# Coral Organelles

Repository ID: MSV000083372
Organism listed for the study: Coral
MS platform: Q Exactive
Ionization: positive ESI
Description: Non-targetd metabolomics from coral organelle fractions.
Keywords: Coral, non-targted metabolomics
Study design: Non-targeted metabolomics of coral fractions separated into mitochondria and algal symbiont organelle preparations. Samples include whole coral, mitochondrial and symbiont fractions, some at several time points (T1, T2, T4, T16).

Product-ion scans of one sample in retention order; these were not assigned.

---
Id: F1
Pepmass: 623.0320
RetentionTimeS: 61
masses: [540.008, 623.035, 477.988, 558.013, 455.986, 475.993, 415.968, 413.975, 331.955, 289.944, 393.975, 287.950, 351.962, 541.014, 395.969, 477.943, 353.959, 496.002, 559.027, 457.977, 333.952, 354.935]
heights: [100, 69, 58, 33, 20, 19, 19, 17, 16, 12, 9, 9, 9, 8, 8, 8, 7, 7, 7, 7, 6, 6]

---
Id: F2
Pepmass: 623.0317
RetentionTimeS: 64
masses: [623.032, 540.006, 477.989, 558.017, 475.994, 393.970, 455.987, 415.972, 541.007, 413.976, 331.952, 351.960, 289.941, 457.981, 353.956, 269.937, 329.958, 395.967, 559.017, 373.963, 478.985, 287.947]
heights: [100, 98, 37, 33, 22, 21, 18, 15, 14, 13, 13, 10, 7, 7, 6, 5, 4, 4, 4, 4, 4, 4]

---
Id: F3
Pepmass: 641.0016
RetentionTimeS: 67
masses: [602.024, 603.026, 539.995, 391.984, 582.032, 538.014, 433.996, 411.893, 413.974, 281.823, 540.954, 604.006]
heights: [100, 33, 8, 7, 7, 7, 6, 6, 6, 5, 5, 5]

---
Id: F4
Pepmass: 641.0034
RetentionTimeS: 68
masses: [602.024, 603.021, 601.933, 582.031, 539.991, 359.991, 247.999, 622.010, 604.022]
heights: [100, 24, 13, 11, 8, 7, 6, 6, 6]

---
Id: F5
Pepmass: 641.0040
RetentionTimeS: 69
masses: [602.024, 604.040, 447.865, 603.034, 582.029, 518.013, 540.012, 562.009, 619.951, 519.987, 371.960, 538.007, 268.972, 334.851, 280.982, 463.830, 529.823, 404.030, 601.935, 393.960, 168.005]
heights: [100, 11, 9, 9, 8, 7, 7, 7, 6, 6, 6, 5, 5, 5, 5, 5, 5, 5, 5, 4, 4]

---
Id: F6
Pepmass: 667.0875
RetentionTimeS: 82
masses: [622.026, 623.028, 540.002, 602.020, 624.034, 541.004, 478.006, 601.978, 603.020, 621.916, 289.934, 413.984, 481.966, 331.960, 510.885, 330.949, 641.023, 410.936, 505.746, 562.012]
heights: [100, 22, 14, 7, 5, 5, 4, 4, 3, 3, 3, 3, 3, 3, 2, 2, 2, 2, 2, 2]

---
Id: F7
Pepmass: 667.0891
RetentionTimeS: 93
masses: [622.034, 623.035, 602.031, 477.992, 540.003, 558.028, 624.050, 413.965, 393.966, 353.949, 385.884, 272.928, 408.932, 539.897, 641.037, 208.080, 290.927, 295.069]
heights: [100, 25, 10, 7, 7, 5, 5, 4, 4, 4, 4, 4, 3, 3, 3, 3, 3, 3]

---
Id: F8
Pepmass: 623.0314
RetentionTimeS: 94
masses: [540.005, 623.030, 477.989, 558.015, 393.969, 475.993, 455.987, 413.975, 415.971, 331.952, 541.006, 351.959, 457.981, 289.943, 478.986, 291.937, 391.975, 559.021, 353.952, 287.948, 373.963, 269.936]
heights: [100, 99, 41, 37, 23, 22, 21, 17, 15, 13, 12, 10, 7, 7, 6, 5, 5, 4, 4, 4, 4, 4]

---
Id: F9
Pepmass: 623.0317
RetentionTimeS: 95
masses: [540.006, 623.032, 477.989, 558.016, 475.994, 393.970, 455.986, 413.976, 331.953, 415.973, 541.007, 351.959, 289.942, 457.982, 353.955, 333.948, 290.927, 478.988, 269.936, 287.948, 395.965, 373.961]
heights: [100, 92, 40, 38, 25, 24, 20, 14, 13, 13, 13, 8, 8, 7, 6, 5, 5, 5, 5, 5, 5, 5]

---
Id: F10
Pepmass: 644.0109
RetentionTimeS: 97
masses: [602.021, 644.013, 603.012, 540.003, 582.026, 640.998, 455.992, 517.988, 604.019, 639.968, 562.011, 167.972, 316.935, 450.079, 601.934, 156.996, 617.957, 171.947, 563.037, 269.994, 400.968, 458.827]
heights: [100, 81, 16, 15, 13, 9, 9, 7, 7, 7, 6, 6, 6, 5, 5, 5, 5, 5, 5, 5, 5, 5]

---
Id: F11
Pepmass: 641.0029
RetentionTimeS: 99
masses: [602.023, 603.030, 601.960, 518.010, 637.966, 581.914, 562.001, 582.038, 599.938, 640.999, 423.908, 274.947]
heights: [100, 12, 6, 6, 6, 5, 5, 4, 4, 4, 4, 4]

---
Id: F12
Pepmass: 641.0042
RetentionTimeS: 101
masses: [602.026, 603.021, 641.007, 540.014, 582.016, 351.962, 455.983, 622.011, 604.033, 337.177, 639.393, 637.995]
heights: [100, 22, 11, 9, 9, 8, 6, 6, 5, 5, 4, 4]

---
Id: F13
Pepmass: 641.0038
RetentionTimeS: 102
masses: [602.027, 641.002, 603.027, 517.991, 443.082, 582.010, 538.012, 150.866, 562.003, 601.923, 248.978, 327.996, 495.817, 475.919, 476.985, 617.946, 253.012, 521.006, 469.327, 597.872, 313.985, 637.972]
heights: [100, 12, 10, 6, 5, 5, 5, 4, 4, 4, 4, 4, 4, 4, 4, 4, 4, 4, 4, 4, 4, 4]

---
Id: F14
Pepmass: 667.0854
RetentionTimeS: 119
masses: [622.026, 623.038, 540.004, 455.983, 602.008, 624.046, 331.953, 392.970, 140.069, 477.993, 602.073, 476.859]
heights: [100, 19, 18, 9, 6, 6, 5, 4, 4, 4, 3, 3]

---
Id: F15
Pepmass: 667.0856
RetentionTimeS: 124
masses: [622.030, 540.013, 623.029, 602.025, 558.003, 640.993, 459.125, 625.062, 475.992, 168.951, 457.973, 415.980, 614.198, 387.068, 418.969, 586.921, 558.943, 520.885, 355.291, 497.913]
heights: [100, 14, 13, 7, 7, 6, 5, 5, 4, 4, 4, 4, 4, 4, 4, 4, 4, 3, 3, 3]

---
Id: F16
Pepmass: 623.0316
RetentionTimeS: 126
masses: [540.007, 623.033, 477.990, 558.018, 475.994, 393.970, 455.988, 415.974, 413.978, 331.954, 541.009, 289.942, 351.960, 457.985, 353.953, 373.963, 478.987, 290.927, 559.019, 269.936, 395.969, 391.977]
heights: [100, 89, 36, 33, 25, 22, 20, 14, 14, 12, 11, 8, 8, 7, 5, 5, 5, 4, 4, 4, 4, 4]

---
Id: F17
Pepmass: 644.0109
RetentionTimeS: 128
masses: [602.022, 644.015, 455.984, 539.999, 603.027, 619.978, 309.951, 297.991, 582.009, 167.941, 637.962, 226.978, 288.051, 268.946, 351.997, 537.961, 286.892, 499.997, 542.052, 600.965, 412.967, 501.986]
heights: [100, 50, 14, 10, 10, 9, 7, 7, 7, 7, 7, 7, 6, 6, 6, 5, 5, 5, 5, 5, 5, 5]

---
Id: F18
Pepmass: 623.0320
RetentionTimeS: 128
masses: [623.033, 540.006, 477.989, 558.017, 393.971, 475.992, 455.987, 415.972, 541.008, 413.975, 331.953, 351.960, 289.942, 457.986, 291.941, 290.926, 269.937, 559.022, 478.986, 287.949, 333.950, 353.955]
heights: [100, 98, 41, 36, 24, 23, 22, 15, 13, 13, 11, 10, 7, 7, 6, 5, 5, 5, 5, 4, 4, 4]

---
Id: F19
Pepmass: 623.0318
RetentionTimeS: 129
masses: [540.006, 623.033, 477.989, 558.017, 393.971, 475.993, 455.987, 413.977, 415.974, 331.954, 541.008, 351.962, 457.983, 289.943, 353.955, 287.946, 290.927, 329.957, 333.950, 478.989, 291.938, 395.969]
heights: [100, 82, 38, 33, 25, 22, 20, 15, 12, 12, 11, 10, 8, 7, 5, 5, 5, 5, 5, 4, 4, 4]

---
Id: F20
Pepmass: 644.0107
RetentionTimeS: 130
masses: [602.025, 644.010, 639.959, 603.030, 542.009, 518.004, 412.007, 603.999, 247.929, 455.991, 521.984, 562.017, 211.011, 563.987, 612.227, 637.988, 269.941, 398.964, 248.904, 391.962, 453.999, 258.045]
heights: [100, 68, 14, 12, 11, 10, 9, 9, 8, 8, 7, 7, 7, 7, 7, 6, 6, 6, 6, 6, 6, 6]

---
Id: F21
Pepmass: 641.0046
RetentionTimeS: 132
masses: [602.013, 603.027, 540.007, 582.009, 455.990, 235.756, 371.973, 506.185, 541.001, 404.964, 331.007, 477.980, 400.820, 425.024]
heights: [100, 37, 8, 8, 7, 5, 5, 5, 5, 5, 5, 5, 5, 5]

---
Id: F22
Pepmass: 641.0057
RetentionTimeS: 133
masses: [602.026, 641.001, 603.017, 539.994, 601.904, 582.025, 374.018, 358.011, 393.977, 520.910, 619.959, 107.084, 184.983, 218.061, 388.920, 415.981, 542.015]
heights: [100, 27, 26, 10, 8, 7, 7, 7, 7, 7, 7, 7, 7, 6, 6, 6, 6]

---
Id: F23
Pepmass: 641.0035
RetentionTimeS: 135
masses: [602.022, 603.029, 582.016, 518.005, 540.007, 604.037, 633.006, 473.977, 622.016, 401.905, 489.466, 96.103, 415.964, 496.015, 543.013, 520.024, 167.035, 599.967]
heights: [100, 21, 14, 11, 9, 8, 6, 5, 5, 5, 5, 5, 4, 4, 4, 4, 4, 4]

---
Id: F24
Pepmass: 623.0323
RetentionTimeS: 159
masses: [540.006, 623.032, 477.989, 558.016, 475.993, 393.970, 455.986, 413.976, 415.973, 331.953, 541.010, 351.960, 457.983, 289.942, 373.963, 353.955, 290.929, 287.948, 329.956, 478.986, 291.940, 395.967]
heights: [100, 95, 41, 35, 24, 22, 21, 14, 14, 11, 11, 8, 7, 6, 6, 6, 5, 5, 4, 4, 4, 4]

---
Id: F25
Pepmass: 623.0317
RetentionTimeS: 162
masses: [540.006, 623.031, 477.989, 558.017, 393.969, 475.995, 455.987, 415.972, 413.977, 541.007, 331.953, 351.959, 289.944, 457.984, 395.966, 478.985, 333.950, 269.937, 353.956, 329.958, 290.928, 287.948]
heights: [100, 94, 39, 34, 23, 21, 19, 14, 13, 13, 12, 9, 9, 7, 5, 5, 5, 4, 4, 4, 4, 4]

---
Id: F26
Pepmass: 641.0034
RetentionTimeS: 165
masses: [602.023, 603.022, 601.965, 107.089, 393.962, 637.991, 617.949, 380.967, 419.017, 582.005, 560.876, 321.911, 435.997, 515.779, 184.074, 325.167, 539.999, 456.976, 393.119]
heights: [100, 25, 9, 7, 7, 5, 5, 5, 5, 5, 5, 4, 4, 4, 4, 4, 4, 4, 4]

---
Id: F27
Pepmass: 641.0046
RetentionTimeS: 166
masses: [602.027, 603.049, 602.996, 582.019, 455.988, 538.022, 540.005, 518.007, 639.430, 125.971, 602.933, 637.984, 641.004, 542.017, 638.245, 513.772, 601.909, 514.225, 429.254]
heights: [100, 12, 11, 10, 9, 8, 8, 7, 7, 7, 7, 7, 7, 7, 7, 6, 5, 5, 5]

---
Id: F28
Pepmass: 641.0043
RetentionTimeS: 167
masses: [602.023, 603.022, 540.008, 517.994, 640.995, 582.015, 637.980, 477.992, 455.991, 532.544, 388.052, 622.038, 467.141, 367.176, 601.951, 292.980, 309.001, 601.798, 135.007, 270.899, 204.971, 629.373]
heights: [100, 11, 8, 8, 7, 6, 5, 5, 5, 5, 5, 5, 4, 4, 4, 4, 4, 4, 4, 4, 3, 3]

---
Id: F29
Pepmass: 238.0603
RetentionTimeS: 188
masses: [159.065, 160.070, 181.046, 98.975, 161.071, 124.041, 153.009, 159.006, 154.129, 151.108, 118.056, 116.978, 178.061, 134.996, 233.041, 117.054, 134.979, 231.142, 193.023, 216.027]
heights: [100, 13, 11, 9, 4, 4, 3, 3, 3, 3, 2, 2, 2, 2, 2, 2, 2, 2, 2, 2]

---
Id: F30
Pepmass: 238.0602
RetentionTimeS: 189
masses: [159.065, 181.049, 98.974, 160.069, 116.987, 101.026, 177.010, 215.020, 145.105, 100.979, 232.860, 155.003, 117.068, 159.036, 149.023, 145.020, 177.070, 147.120, 116.024]
heights: [100, 13, 11, 10, 9, 7, 6, 6, 5, 5, 5, 4, 4, 4, 4, 4, 3, 3, 3]

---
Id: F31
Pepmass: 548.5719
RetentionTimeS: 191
masses: [159.066, 160.069, 317.051, 128.074, 335.071, 117.056, 195.113, 242.153, 293.058, 358.086, 423.277, 315.084, 237.064, 333.133, 341.196, 199.111, 138.093, 506.303, 139.100, 218.175, 543.686, 339.051]
heights: [100, 13, 9, 7, 6, 6, 6, 6, 6, 6, 5, 5, 5, 5, 5, 4, 4, 4, 4, 4, 4, 4]

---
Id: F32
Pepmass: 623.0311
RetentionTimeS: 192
masses: [540.004, 623.029, 477.989, 558.014, 393.970, 475.993, 455.986, 413.976, 415.972, 331.954, 541.008, 351.961, 457.982, 289.945, 353.956, 287.949, 290.929, 333.950, 478.983, 291.941, 329.959, 395.967]
heights: [100, 96, 38, 32, 26, 23, 19, 16, 16, 11, 11, 9, 7, 7, 6, 5, 5, 5, 5, 4, 4, 4]

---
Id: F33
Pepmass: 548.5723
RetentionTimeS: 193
masses: [159.067, 156.108, 112.077, 412.971, 546.311, 110.055, 195.111, 459.056, 511.309, 512.980, 355.103, 145.104, 160.064, 241.054, 267.931, 317.054, 138.083, 173.073, 219.053, 333.094, 388.115, 140.107]
heights: [100, 13, 11, 11, 9, 9, 9, 9, 9, 9, 8, 8, 8, 8, 8, 8, 7, 7, 7, 7, 7, 7]

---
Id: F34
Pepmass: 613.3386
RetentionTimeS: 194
masses: [613.340, 164.106, 195.112, 159.063, 100.079, 156.104, 558.018, 611.344, 157.100, 164.087, 327.206, 565.317, 190.121, 125.063, 136.076, 602.024, 191.131, 339.137, 176.109, 249.992, 494.019, 346.218]
heights: [100, 12, 11, 8, 8, 7, 6, 6, 6, 6, 6, 6, 6, 6, 6, 6, 5, 5, 5, 5, 5, 5]

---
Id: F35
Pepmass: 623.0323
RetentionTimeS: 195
masses: [540.007, 623.036, 477.989, 558.016, 393.970, 475.991, 455.986, 413.975, 415.972, 331.953, 351.957, 541.011, 457.981, 289.943, 291.938, 333.946, 353.955, 287.945, 329.956, 373.964, 478.986, 269.935]
heights: [100, 84, 41, 37, 25, 24, 21, 15, 15, 14, 10, 9, 9, 9, 6, 5, 5, 5, 5, 4, 4, 4]

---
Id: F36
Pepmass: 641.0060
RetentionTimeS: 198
masses: [602.027, 603.018, 156.105, 195.115, 613.700, 636.414, 355.750, 432.290, 310.987, 185.126, 582.029, 566.666, 617.373, 465.289, 637.398, 169.099, 139.110, 467.016, 196.116, 603.406, 538.022, 249.164]
heights: [100, 19, 17, 8, 8, 8, 8, 7, 7, 7, 6, 6, 6, 6, 6, 6, 6, 6, 5, 5, 5, 5]

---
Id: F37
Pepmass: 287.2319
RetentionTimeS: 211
masses: [184.170, 127.109, 185.172, 184.128, 178.080, 108.095, 215.028, 162.142, 170.975, 109.104, 110.064, 156.972, 125.060, 168.985, 226.158, 184.102, 122.096, 198.995, 128.113, 151.035, 155.994, 198.079]
heights: [100, 16, 15, 7, 7, 7, 6, 6, 6, 5, 5, 5, 5, 5, 5, 4, 4, 4, 4, 4, 4, 4]

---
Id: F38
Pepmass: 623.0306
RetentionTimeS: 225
masses: [540.009, 623.034, 477.991, 558.019, 393.972, 455.988, 475.996, 413.979, 415.975, 541.013, 331.955, 351.962, 289.947, 457.987, 478.993, 291.939, 373.967, 290.931, 559.022, 333.950, 395.971, 353.960]
heights: [100, 89, 37, 34, 25, 20, 20, 15, 13, 11, 11, 8, 7, 6, 6, 5, 5, 5, 4, 4, 4, 4]

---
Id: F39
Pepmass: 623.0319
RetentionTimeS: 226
masses: [540.006, 623.032, 477.989, 558.016, 393.970, 475.994, 455.986, 413.976, 415.971, 541.010, 331.954, 351.960, 353.955, 289.943, 457.986, 478.986, 269.937, 373.965, 290.926, 395.964, 291.938, 287.947]
heights: [100, 94, 38, 35, 25, 23, 21, 16, 16, 14, 14, 10, 8, 7, 7, 5, 5, 5, 5, 5, 5, 4]

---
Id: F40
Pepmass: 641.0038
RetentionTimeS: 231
masses: [602.018, 603.021, 540.001, 581.996, 561.994, 270.954, 496.032, 253.098, 638.867, 336.920, 221.145, 392.180, 554.285, 429.088, 627.103, 215.146, 475.993, 113.097, 273.125, 322.254, 562.051, 379.194]
heights: [100, 11, 10, 10, 8, 8, 7, 7, 7, 6, 6, 6, 6, 6, 6, 5, 5, 5, 5, 5, 5, 5]

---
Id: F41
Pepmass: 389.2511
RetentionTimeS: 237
masses: [389.250, 191.062, 168.039, 216.095, 185.104, 161.055, 157.106, 118.083, 344.026, 221.117, 191.122, 260.045, 338.986, 322.862, 152.981, 321.110, 387.096]
heights: [100, 5, 5, 5, 5, 4, 4, 4, 4, 4, 4, 4, 3, 3, 3, 3, 3]

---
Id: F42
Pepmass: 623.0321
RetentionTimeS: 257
masses: [540.006, 623.031, 477.989, 558.017, 475.995, 393.971, 455.986, 415.971, 413.978, 331.953, 541.011, 351.958, 457.981, 289.943, 353.955, 478.982, 329.955, 559.014, 287.948, 333.948, 269.936, 311.948]
heights: [100, 95, 39, 34, 25, 25, 22, 16, 14, 12, 12, 9, 7, 6, 6, 5, 5, 5, 5, 5, 5, 4]

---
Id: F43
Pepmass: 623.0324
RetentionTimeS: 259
masses: [540.006, 623.033, 477.989, 558.018, 475.993, 393.971, 455.988, 413.976, 415.973, 541.007, 331.953, 351.960, 289.943, 457.982, 395.967, 353.956, 559.022, 329.956, 269.937, 373.963, 478.979, 287.947]
heights: [100, 90, 41, 37, 24, 23, 22, 16, 16, 12, 12, 8, 8, 8, 5, 5, 4, 4, 4, 4, 4, 4]

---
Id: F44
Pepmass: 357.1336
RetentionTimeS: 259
masses: [297.113, 270.104, 298.115, 296.102, 325.104, 281.090, 271.110, 280.085, 357.136, 182.084, 299.107, 194.052, 215.100, 282.094, 144.064, 229.121, 285.081, 300.111]
heights: [100, 23, 21, 12, 8, 4, 3, 2, 2, 2, 1, 1, 1, 1, 1, 1, 1, 1]

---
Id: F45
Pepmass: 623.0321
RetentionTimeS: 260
masses: [540.005, 623.033, 477.988, 558.017, 393.970, 475.994, 455.986, 541.009, 415.972, 413.977, 331.953, 351.960, 457.983, 289.943, 269.936, 287.947, 478.988, 353.956, 290.926, 333.948, 311.948, 329.958]
heights: [100, 90, 40, 34, 29, 25, 22, 15, 15, 14, 12, 10, 9, 8, 5, 5, 5, 5, 4, 4, 4, 4]

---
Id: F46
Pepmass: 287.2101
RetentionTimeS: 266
masses: [219.174, 203.141, 220.177, 133.102, 175.013, 186.130, 161.092, 227.028, 166.073, 105.070, 173.059, 196.204, 204.150, 256.953, 212.021, 222.133, 167.045]
heights: [100, 24, 17, 3, 3, 2, 2, 2, 2, 2, 2, 2, 2, 2, 2, 1, 1]

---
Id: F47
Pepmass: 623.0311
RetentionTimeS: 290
masses: [540.006, 623.033, 477.989, 558.017, 393.970, 475.993, 455.987, 415.971, 413.977, 541.008, 331.954, 351.958, 289.943, 457.984, 287.945, 373.964, 291.940, 395.966, 478.990, 290.929, 269.936, 125.991]
heights: [100, 91, 40, 35, 26, 24, 22, 14, 14, 13, 12, 9, 8, 6, 6, 5, 5, 5, 5, 5, 4, 4]

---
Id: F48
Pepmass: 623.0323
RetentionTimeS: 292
masses: [540.005, 623.032, 477.989, 558.016, 475.993, 393.972, 455.987, 413.975, 331.953, 415.972, 541.009, 351.961, 457.985, 287.946, 289.944, 353.957, 291.938, 329.958, 478.989, 125.992, 333.947, 352.943]
heights: [100, 95, 37, 34, 23, 21, 21, 15, 14, 12, 11, 9, 7, 6, 5, 5, 5, 5, 4, 4, 4, 4]

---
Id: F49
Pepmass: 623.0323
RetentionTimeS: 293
masses: [623.030, 540.004, 477.987, 558.014, 393.968, 455.985, 475.992, 415.971, 413.974, 541.008, 331.953, 351.961, 457.983, 289.942, 290.927, 478.985, 269.934, 559.016, 353.955, 411.978, 204.974, 395.969]
heights: [100, 95, 40, 31, 23, 20, 19, 16, 14, 12, 11, 7, 6, 6, 5, 5, 5, 4, 4, 4, 4, 4]

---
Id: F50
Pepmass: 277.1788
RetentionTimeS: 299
masses: [235.168, 179.109, 159.120, 236.172, 177.133, 159.090, 177.087, 219.137, 277.182, 249.072, 247.060, 233.132, 147.078, 220.142, 221.078, 131.086, 173.091, 199.103, 233.108, 163.076, 193.044, 109.106]
heights: [100, 31, 18, 16, 16, 10, 9, 9, 8, 7, 6, 6, 5, 5, 5, 5, 5, 5, 5, 5, 5, 5]

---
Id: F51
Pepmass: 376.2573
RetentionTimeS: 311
masses: [302.193, 292.207, 209.133, 293.197, 208.152, 218.133, 275.184, 210.115, 358.250, 303.200, 219.112, 276.181, 304.194, 126.065, 292.925, 294.088, 272.159, 251.960, 115.963, 183.001, 228.121, 190.136]
heights: [100, 84, 59, 54, 39, 26, 26, 18, 16, 14, 14, 9, 8, 8, 7, 7, 7, 7, 6, 6, 6, 6]

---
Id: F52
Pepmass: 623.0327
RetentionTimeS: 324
masses: [540.005, 623.031, 477.988, 558.016, 475.993, 393.969, 455.985, 413.974, 415.972, 541.010, 331.951, 351.961, 457.982, 289.943, 333.948, 478.982, 395.967, 353.956, 290.928, 269.937, 291.937, 391.972]
heights: [100, 94, 38, 35, 26, 25, 20, 16, 13, 11, 11, 9, 7, 7, 6, 5, 5, 5, 5, 5, 4, 4]

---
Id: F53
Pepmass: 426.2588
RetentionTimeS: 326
masses: [190.954, 341.130, 359.141, 136.923, 208.960, 305.115, 172.944, 154.931, 323.116, 342.126, 391.145, 323.068, 129.071, 213.968, 343.121, 128.065, 193.128, 311.125, 172.917, 210.959, 139.027, 182.161]
heights: [100, 75, 32, 30, 23, 20, 18, 17, 11, 11, 10, 9, 8, 8, 8, 7, 7, 7, 6, 6, 6, 6]

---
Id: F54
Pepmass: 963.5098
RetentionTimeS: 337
masses: [963.505, 878.854, 362.202, 658.093, 871.447, 229.965, 535.278, 540.566, 824.035, 138.078, 524.840, 582.658, 801.473, 299.111, 575.058, 622.014, 747.054, 342.236, 133.104, 323.011, 395.016]
heights: [100, 7, 7, 6, 6, 6, 6, 6, 6, 6, 6, 6, 6, 5, 5, 5, 5, 5, 5, 5, 5]

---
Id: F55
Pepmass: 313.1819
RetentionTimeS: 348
masses: [187.112, 213.128, 145.065, 227.140, 199.111, 171.077, 157.066, 185.133, 159.118, 171.013, 119.084, 159.011, 269.194, 172.085, 131.090, 294.053, 277.208, 117.069, 188.122, 225.046, 154.074, 171.121]
heights: [100, 21, 14, 12, 10, 9, 8, 6, 5, 5, 5, 5, 5, 4, 4, 4, 4, 4, 3, 3, 3, 3]

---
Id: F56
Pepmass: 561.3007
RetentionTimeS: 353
masses: [561.307, 104.110, 435.045, 303.142, 178.094, 283.050, 253.175, 545.395, 193.076, 460.908, 405.165, 431.958, 173.139, 263.222, 390.912]
heights: [100, 10, 4, 3, 3, 3, 2, 2, 2, 2, 2, 2, 2, 2, 2]

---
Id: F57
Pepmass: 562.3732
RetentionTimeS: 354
masses: [104.108, 562.370, 132.104, 178.108, 105.112, 252.140, 133.105, 145.103, 371.155, 457.076, 134.109, 103.948, 251.172, 213.120, 294.076, 443.302, 102.036, 385.249, 473.250, 139.082, 248.887, 296.072]
heights: [100, 69, 34, 23, 6, 4, 4, 3, 3, 3, 3, 3, 3, 2, 2, 2, 2, 2, 2, 2, 2, 2]

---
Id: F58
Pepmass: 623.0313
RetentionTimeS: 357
masses: [540.006, 623.032, 477.989, 558.016, 393.970, 475.994, 455.988, 413.975, 541.009, 415.971, 331.954, 351.961, 289.944, 457.984, 269.936, 287.948, 353.956, 329.956, 478.988, 291.940, 373.963, 391.978]
heights: [100, 95, 42, 36, 23, 23, 19, 15, 13, 13, 12, 9, 7, 7, 7, 5, 5, 5, 5, 5, 4, 4]

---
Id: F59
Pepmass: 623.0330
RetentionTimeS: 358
masses: [540.007, 623.032, 477.990, 558.016, 393.971, 475.993, 455.986, 415.972, 413.978, 541.010, 331.953, 351.959, 289.945, 457.983, 290.930, 353.953, 395.971, 269.938, 478.989, 291.936, 559.017, 373.961]
heights: [100, 95, 41, 33, 27, 25, 17, 17, 16, 13, 13, 9, 8, 8, 7, 5, 5, 5, 5, 4, 4, 4]

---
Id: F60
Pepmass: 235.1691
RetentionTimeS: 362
masses: [235.168, 179.107, 180.113, 123.042, 219.141, 158.101, 95.051, 116.066, 117.067, 177.099, 190.162, 179.049, 107.081, 191.114, 135.114, 118.919, 135.049, 205.111, 97.992, 131.004]
heights: [100, 94, 18, 8, 6, 4, 3, 3, 3, 3, 3, 3, 3, 3, 3, 3, 3, 3, 2, 2]
